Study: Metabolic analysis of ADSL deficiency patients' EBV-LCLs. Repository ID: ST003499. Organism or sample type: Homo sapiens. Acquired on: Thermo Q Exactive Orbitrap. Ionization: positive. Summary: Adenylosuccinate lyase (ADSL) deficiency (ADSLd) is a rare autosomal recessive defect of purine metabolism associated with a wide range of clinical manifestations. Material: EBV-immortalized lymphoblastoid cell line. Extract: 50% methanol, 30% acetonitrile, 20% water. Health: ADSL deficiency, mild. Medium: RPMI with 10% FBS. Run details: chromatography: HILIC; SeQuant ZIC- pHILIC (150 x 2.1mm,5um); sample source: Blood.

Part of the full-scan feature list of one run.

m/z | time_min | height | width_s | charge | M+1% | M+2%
513.139 | 11.03 | 2.3e5 | 6 | - | - | -
213.123 | 11.03 | 1.8e5 | 39 | - | - | -
320.243 | 11.03 | 1.6e5 | 43 | - | - | -
88.039 | 11.05 | 7.6e5 | 10 | - | - | -
159.076 | 11.05 | 7.6e5 | 10 | - | - | -
473.138 | 11.05 | 6.8e5 | 6 | - | - | -
249.134 | 11.05 | 2.6e5 | 16 | - | - | -
234.019 | 11.05 | 2.4e5 | 6 | - | - | -
98.984 | 11.07 | 9.2e5 | 13 | - | - | -
361.075 | 11.07 | 6.2e5 | 9 | - | - | -
638.193 | 11.07 | 3.1e5 | 10 | - | - | -
71.072 | 11.07 | 1.7e5 | 15 | - | - | -
399.075 | 11.09 | 4.8e5 | 5 | - | - | -
606.249 | 11.09 | 4.8e5 | 5 | - | - | -
428.179 | 11.09 | 4.0e5 | 7 | - | - | -
183.468 | 11.09 | 3.8e5 | 13 | - | - | -
388.254 | 11.09 | 3.6e5 | 53 | - | - | -
340.028 | 11.09 | 3.4e5 | 14 | - | - | -
149.023 | 11.09 | 3.2e5 | 23 | - | - | -
386.088 | 11.09 | 2.8e5 | 5 | - | - | -
339.093 | 11.09 | 2.8e5 | 8 | - | - | -
184.681 | 11.09 | 2.4e5 | 14 | - | - | -
245.113 | 11.11 | 1.0e6 | 13 | - | - | -
263.049 | 11.11 | 1.0e6 | 18 | - | - | -
166.026 | 11.11 | 8.5e5 | 14 | - | - | -
140.011 | 11.11 | 7.0e5 | 18 | - | - | -
242.126 | 11.11 | 5.4e5 | 9 | - | - | -
86.095 | 11.11 | 4.4e5 | 6 | - | - | -
361.090 | 11.11 | 4.2e5 | 11 | - | - | -
122.096 | 11.11 | 3.6e5 | 30 | - | - | -
491.157 | 11.11 | 3.2e5 | 9 | - | - | -
80.973 | 11.11 | 3.0e5 | 13 | - | - | -
297.588 | 11.13 | 6.6e5 | 13 | - | - | -
560.216 | 11.13 | 4.3e5 | 6 | - | - | -
86.096 | 11.13 | 4.1e5 | 7 | - | - | -
592.160 | 11.13 | 1.5e5 | 8 | - | - | -
123.040 | 11.16 | 4.9e5 | 6 | - | - | -
119.118 | 11.16 | 2.9e5 | 8 | - | - | -
354.179 | 11.16 | 1.9e5 | 15 | - | - | -
91.979 | 11.16 | 1.2e5 | 16 | - | - | -
572.187 | 11.18 | 1.0e6 | 6 | - | - | -
449.088 | 11.18 | 7.4e5 | 9 | - | - | -
308.579 | 11.18 | 4.8e5 | 8 | - | - | -
377.150 | 11.18 | 4.7e5 | 15 | - | - | -
397.156 | 11.18 | 2.7e5 | 11 | - | - | -
88.076 | 11.20 | 9.6e5 | 14 | - | - | -
102.091 | 11.20 | 6.0e5 | 10 | - | - | -
311.599 | 11.20 | 4.5e5 | 11 | - | - | -
433.116 | 11.20 | 3.7e5 | 10 | - | - | -
191.111 | 11.20 | 3.5e5 | 11 | - | - | -
228.037 | 11.22 | 1.0e6 | 19 | - | - | -
495.120 | 11.22 | 6.3e5 | 11 | - | - | -
403.132 | 11.22 | 3.8e5 | 11 | - | - | -
196.080 | 11.22 | 2.6e5 | 19 | - | - | -
656.253 | 11.24 | 6.6e5 | 9 | - | - | -
270.148 | 11.24 | 4.3e5 | 14 | - | - | -
268.030 | 11.24 | 3.8e5 | 14 | - | - | -
394.353 | 11.24 | 3.0e5 | 6 | - | - | -
208.060 | 11.24 | 2.2e5 | 10 | - | - | -
306.075 | 11.24 | 9.2e4 | 8 | - | - | -
222.029 | 11.26 | 6.9e5 | 18 | - | - | -
212.085 | 11.26 | 4.3e5 | 51 | - | - | -
143.118 | 11.26 | 3.0e5 | 109 | - | - | -
325.610 | 11.26 | 2.9e5 | 11 | - | - | -
86.096 | 11.26 | 2.7e5 | 4 | - | - | -
334.002 | 11.26 | 2.2e5 | 14 | - | - | -
384.115 | 11.28 | 9.6e5 | 9 | - | - | -
100.076 | 11.28 | 3.6e5 | 6 | - | - | -
212.087 | 11.28 | 3.4e5 | 51 | - | - | -
215.094 | 11.28 | 2.6e5 | 13 | - | - | -
112.039 | 11.28 | 8.2e4 | 10 | - | - | -
548.171 | 11.28 | 8.2e4 | 9 | - | - | -
88.076 | 11.30 | 1.0e6 | 8 | - | - | -
400.244 | 11.30 | 3.4e5 | 47 | - | - | -
461.138 | 11.30 | 2.5e5 | 8 | - | - | -
186.053 | 11.30 | 2.0e5 | 8 | - | - | -
134.081 | 11.30 | 1.9e5 | 9 | - | - | -
657.255 | 11.30 | 1.6e5 | 6 | - | - | -
248.170 | 11.30 | 1.5e5 | 48 | - | - | -
184.003 | 11.32 | 4.7e5 | 9 | - | - | -
576.193 | 11.32 | 4.0e5 | 8 | - | - | -
339.621 | 11.32 | 3.3e5 | 11 | - | - | -
365.105 | 11.32 | 3.1e5 | 9 | - | - | -
167.101 | 11.32 | 2.7e5 | 107 | - | - | -
212.063 | 11.32 | 2.3e5 | 14 | - | - | -
360.150 | 11.32 | 2.1e5 | 9 | - | - | -
125.107 | 11.32 | 1.6e5 | 10 | - | - | -
332.562 | 11.32 | 1.3e5 | 16 | - | - | -
350.326 | 11.32 | 1.3e5 | 68 | - | - | -
95.024 | 11.32 | 1.2e5 | 34 | - | - | -
100.039 | 11.32 | 1.2e5 | 16 | - | - | -
204.123 | 11.32 | 1.2e5 | 62 | - | - | -
321.140 | 11.34 | 9.9e5 | 10 | 1 | 14 | -
195.088 | 11.34 | 3.6e5 | 35 | - | - | -
336.140 | 11.34 | 1.8e5 | 10 | - | - | -
333.169 | 11.34 | 1.5e5 | 19 | - | - | -
423.183 | 11.34 | 1.5e5 | 13 | - | - | -
192.032 | 11.34 | 1.3e5 | 6 | - | - | -
343.122 | 11.34 | 1.2e5 | 6 | - | - | -
120.102 | 11.37 | 1.0e6 | 5 | - | - | -
98.984 | 11.37 | 4.2e5 | 8 | - | - | -
102.091 | 11.37 | 3.5e5 | 6 | - | - | -
146.092 | 11.37 | 1.7e5 | 47 | - | - | -
110.071 | 11.37 | 1.6e5 | 51 | - | - | -
139.050 | 11.37 | 1.4e5 | 14 | - | - | -
212.109 | 11.37 | 1.4e5 | 40 | - | - | -
452.394 | 11.37 | 1.3e5 | 77 | - | - | -
352.055 | 11.37 | 1.3e5 | 22 | - | - | -
199.144 | 11.37 | 1.2e5 | 11 | - | - | -
232.040 | 11.37 | 1.2e5 | 38 | - | - | -
213.123 | 11.37 | 1.1e5 | 65 | - | - | -
133.061 | 11.37 | 8.3e4 | 24 | - | - | -
74.060 | 11.37 | 8.1e4 | 6 | - | - | -
156.077 | 11.39 | 4.4e5 | 30 | - | - | -
106.086 | 11.39 | 1.7e5 | 67 | - | - | -
236.149 | 11.39 | 1.3e5 | 32 | - | - | -
212.179 | 11.39 | 9.0e4 | 44 | - | - | -
148.080 | 11.39 | 8.6e4 | 11 | - | - | -
182.118 | 11.39 | 7.9e4 | 17 | - | - | -
101.060 | 11.41 | 1.5e5 | 32 | - | - | -
383.217 | 11.41 | 1.3e5 | 46 | - | - | -
120.066 | 11.41 | 1.3e5 | 58 | - | - | -
154.086 | 11.41 | 1.1e5 | 68 | - | - | -
225.148 | 11.41 | 9.7e4 | 24 | - | - | -
109.076 | 11.41 | 9.3e4 | 51 | - | - | -
231.098 | 11.43 | 7.8e5 | 11 | - | - | -
74.096 | 11.43 | 6.0e5 | 28 | - | - | -
335.158 | 11.43 | 1.2e5 | 32 | - | - | -
247.129 | 11.43 | 1.0e5 | 44 | - | - | -
318.900 | 11.43 | 8.7e4 | 15 | - | - | -
254.139 | 11.43 | 8.4e4 | 10 | - | - | -
276.119 | 11.45 | 6.9e5 | 10 | - | - | -
212.126 | 11.45 | 1.7e5 | 27 | - | - | -
250.988 | 11.45 | 1.3e5 | 8 | - | - | -
424.363 | 11.45 | 1.3e5 | 59 | - | - | -
372.186 | 11.45 | 9.2e4 | 14 | - | - | -
184.133 | 11.45 | 8.9e4 | 64 | - | - | -
115.075 | 11.45 | 8.3e4 | 10 | - | - | -
198.185 | 11.45 | 8.1e4 | 68 | - | - | -
129.066 | 11.47 | 2.2e5 | 49 | - | - | -
246.133 | 11.47 | 1.2e5 | 244 | - | - | -
169.058 | 11.47 | 1.1e5 | 34 | - | - | -
115.095 | 11.47 | 9.1e4 | 18 | - | - | -
164.067 | 11.49 | 4.4e5 | 74 | - | - | -
151.032 | 11.49 | 1.5e5 | 386 | - | - | -
212.066 | 11.49 | 1.2e5 | 8 | - | - | -
159.076 | 11.49 | 1.2e5 | 44 | - | - | -
136.950 | 11.49 | 8.7e4 | 15 | - | - | -
308.886 | 11.49 | 8.6e4 | 11 | - | - | -
179.107 | 11.49 | 8.5e4 | 20 | - | - | -
84.044 | 11.49 | 8.4e4 | 8 | - | - | -
157.170 | 11.51 | 1.0e6 | 46 | - | - | -
122.081 | 11.51 | 8.0e5 | 46 | - | - | -
141.113 | 11.51 | 7.8e5 | 237 | - | - | -
97.991 | 11.51 | 4.8e5 | 48 | - | - | -
98.984 | 11.51 | 3.8e5 | 11 | - | - | -
132.102 | 11.51 | 3.2e5 | 400 | - | - | -
168.946 | 11.51 | 3.1e5 | 24 | - | - | -
239.149 | 11.51 | 2.3e5 | 394 | - | - | -
190.127 | 11.51 | 2.0e5 | 62 | - | - | -
130.159 | 11.51 | 1.9e5 | 72 | - | - | -
144.085 | 11.51 | 1.9e5 | 59 | - | - | -
138.066 | 11.51 | 1.7e5 | 117 | - | - | -
187.108 | 11.51 | 1.7e5 | 51 | - | - | -
170.129 | 11.51 | 1.4e5 | 44 | - | - | -
228.084 | 11.51 | 1.2e5 | 30 | - | - | -
172.133 | 11.51 | 1.2e5 | 15 | - | - | -
208.128 | 11.51 | 1.1e5 | 100 | - | - | -
228.269 | 11.51 | 1.0e5 | 20 | - | - | -
610.184 | 11.51 | 1.0e5 | 97 | - | - | -
118.082 | 11.51 | 9.6e4 | 91 | - | - | -
181.122 | 11.51 | 7.9e4 | 17 | - | - | -
489.115 | 11.54 | 7.2e5 | 10 | - | - | -
90.091 | 11.54 | 4.9e5 | 66 | - | - | -
234.918 | 11.54 | 3.1e5 | 22 | - | - | -
233.915 | 11.54 | 2.9e5 | 58 | - | - | -
190.098 | 11.54 | 2.0e5 | 102 | - | - | -
425.044 | 11.54 | 1.2e5 | 23 | - | - | -
296.918 | 11.54 | 1.2e5 | 13 | - | - | -
131.082 | 11.54 | 1.1e5 | 106 | - | - | -
239.089 | 11.54 | 1.0e5 | 35 | - | - | -
205.118 | 11.54 | 1.0e5 | 34 | - | - | -
325.043 | 11.56 | 1.9e5 | 14 | - | - | -
274.910 | 11.56 | 1.3e5 | 15 | - | - | -
125.084 | 11.56 | 8.7e4 | 91 | - | - | -
245.150 | 11.58 | 1.6e5 | 52 | - | - | -
560.079 | 11.58 | 1.5e5 | 9 | - | - | -
149.100 | 11.58 | 1.4e5 | 70 | - | - | -
273.167 | 11.58 | 9.7e4 | 66 | - | - | -
153.091 | 11.58 | 9.4e4 | 10 | - | - | -
191.128 | 11.58 | 9.4e4 | 20 | - | - | -
380.337 | 11.58 | 8.8e4 | 64 | - | - | -
350.987 | 11.58 | 8.6e4 | 27 | - | - | -
150.128 | 11.58 | 8.2e4 | 17 | - | - | -
112.076 | 11.58 | 7.9e4 | 99 | - | - | -
157.097 | 11.60 | 2.5e5 | 43 | - | - | -
207.159 | 11.60 | 1.9e5 | 391 | - | - | -
112.051 | 11.60 | 1.9e5 | 38 | - | - | -
431.073 | 11.60 | 1.7e5 | 10 | - | - | -
136.097 | 11.60 | 1.7e5 | 18 | - | - | -
